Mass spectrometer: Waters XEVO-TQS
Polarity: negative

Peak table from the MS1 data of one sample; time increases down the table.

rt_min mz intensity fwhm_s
13.00 264.657 1.7e6 87
13.00 252.877 1.1e6 32
13.04 367.147 1.1e6 32
13.04 239.241 8.6e5 13
13.09 174.901 1.6e6 37
13.09 135.655 1.4e6 40
13.09 366.891 1.4e6 18
13.09 164.850 1.1e6 26
13.13 227.142 1.4e6 24
13.13 118.817 9.7e5 24
13.13 232.903 9.4e5 29
13.18 269.458 1.5e6 21
13.18 119.137 1.4e6 21
13.18 184.952 9.1e5 16
13.18 89.174 8.9e5 16
13.22 93.336 1.7e6 45
13.22 156.975 1.2e6 24
13.22 117.089 1.1e6 24
13.22 136.168 9.0e5 18
13.26 283.926 1.7e6 82
13.26 264.913 1.6e6 61
13.26 117.025 1.4e6 63
13.26 173.172 1.2e6 34
13.26 293.209 1.2e6 34
13.26 114.592 1.2e6 45
13.26 116.769 9.7e5 18
13.26 119.073 9.2e5 24
13.31 172.468 1.5e6 32
13.31 116.640 1.4e6 29
13.31 173.236 1.4e6 29
13.31 325.153 1.2e6 13
13.31 268.626 1.0e6 55
13.35 137.704 1.1e6 16
13.35 576.340 1.1e6 21
13.39 266.513 1.5e6 24
13.39 119.201 1.5e6 32
13.39 498.247 1.4e6 16
13.39 159.024 1.4e6 21
13.39 138.024 1.3e6 40
13.39 168.499 1.2e6 37
